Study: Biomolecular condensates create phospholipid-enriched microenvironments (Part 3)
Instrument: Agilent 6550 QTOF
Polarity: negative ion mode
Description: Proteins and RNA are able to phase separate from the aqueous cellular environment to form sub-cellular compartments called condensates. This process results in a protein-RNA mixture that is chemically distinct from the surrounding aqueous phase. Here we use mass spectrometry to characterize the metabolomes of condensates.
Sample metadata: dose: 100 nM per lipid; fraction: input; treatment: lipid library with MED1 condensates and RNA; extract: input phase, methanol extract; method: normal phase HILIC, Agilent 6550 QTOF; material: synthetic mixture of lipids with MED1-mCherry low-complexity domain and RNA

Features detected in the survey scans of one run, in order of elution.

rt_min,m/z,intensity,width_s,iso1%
9.02,272.923,2.3e4,53,-
9.02,339.197,1.5e4,50,-
9.02,307.004,1.2e4,20,-
9.02,329.019,1.1e4,16,-
9.02,508.047,1.1e4,24,-
9.02,267.233,9.1e3,52,-
9.02,383.193,8.8e3,5,-
9.02,376.015,8.5e3,6,-
9.02,127.002,8.4e3,27,-
9.02,381.014,8.3e3,25,-
9.02,123.043,7.8e3,14,-
9.02,453.005,7.4e3,16,-
9.02,312.017,6.4e3,9,-
9.03,403.016,2.7e4,23,32
9.03,418.076,1.3e4,56,-
9.03,308.188,1.2e4,56,-
9.03,141.066,1.2e4,14,-
9.03,368.015,8.9e3,22,-
9.03,335.902,8.4e3,9,-
9.03,281.068,7.7e3,24,-
9.03,129.019,7.1e3,9,-
9.03,227.092,7.1e3,10,-
9.03,515.033,7.1e3,13,-
9.05,185.057,2.9e4,18,-
9.05,101.061,1.6e4,55,-
9.05,323.071,1.0e4,11,-
9.05,286.002,9.4e3,13,-
9.05,265.005,9.0e3,5,-
9.05,304.022,9.0e3,16,-
9.05,283.013,8.5e3,24,-
9.05,339.014,7.8e3,8,-
9.05,724.997,7.7e3,5,-
9.05,281.007,7.4e3,12,-
9.05,519.021,7.4e3,20,-
9.07,130.995,1.8e4,7,-
9.07,317.030,1.5e4,12,-
9.07,191.000,1.5e4,13,-
9.07,196.904,1.5e4,35,-
9.07,370.056,1.3e4,27,-
9.07,166.016,1.1e4,13,-
9.07,192.911,1.1e4,25,-
9.07,376.024,1.0e4,13,-
9.07,207.006,9.9e3,26,-
9.07,722.998,9.6e3,8,-
9.07,645.067,9.3e3,8,-
9.07,297.159,8.3e3,25,-
9.07,112.937,8.2e3,6,-
9.07,138.021,7.8e3,14,-
9.08,266.931,2.7e4,49,-
9.08,703.009,1.6e4,12,47
9.08,202.999,1.3e4,55,-
9.08,281.248,1.1e4,54,-
9.08,185.117,9.8e3,53,-
9.08,356.892,9.3e3,10,-
9.08,384.960,9.0e3,9,-
9.08,212.980,8.6e3,19,-
9.08,187.998,8.5e3,20,-
9.08,264.018,8.3e3,9,-
9.08,248.582,7.8e3,24,-
9.08,537.022,7.7e3,4,-
9.08,320.024,6.9e3,7,-
9.08,237.147,6.2e3,6,-
9.10,195.906,2.9e4,84,-
9.10,234.994,2.3e4,72,-
9.10,217.073,1.1e4,13,-
9.10,216.997,1.0e4,11,-
9.10,177.935,9.6e3,12,-
9.10,740.978,7.9e3,10,-
9.10,479.014,7.0e3,7,-
9.10,221.021,7.0e3,10,-
9.12,464.978,2.3e4,13,-
9.12,610.070,1.4e4,9,-
9.12,528.957,1.1e4,7,-
9.12,334.021,9.1e3,12,-
9.12,451.014,8.4e3,25,-
9.12,288.010,8.1e3,17,-
9.12,450.022,8.1e3,22,-
9.12,297.009,7.5e3,21,-
9.12,443.015,7.5e3,25,-
9.13,699.009,2.7e4,9,46
9.13,370.001,1.8e4,11,-
9.13,424.993,1.4e4,5,-
9.13,720.997,1.2e4,8,-
9.13,753.061,1.1e4,9,-
9.13,305.010,1.1e4,11,-
9.13,385.001,1.1e4,4,-
9.13,349.921,7.8e3,8,-
9.13,507.018,7.6e3,13,-
9.13,493.015,7.4e3,8,-
9.15,716.996,3.5e4,11,45
9.15,323.023,2.8e4,34,35
9.15,302.009,1.5e4,21,-
9.15,520.978,1.3e4,9,-
9.15,755.056,1.0e4,7,-
9.15,444.976,9.7e3,8,-
9.15,738.984,9.7e3,11,-
9.15,469.011,9.5e3,18,-
9.16,248.081,2.9e4,33,-
9.16,890.962,1.5e4,11,-
9.16,304.077,1.3e4,11,-
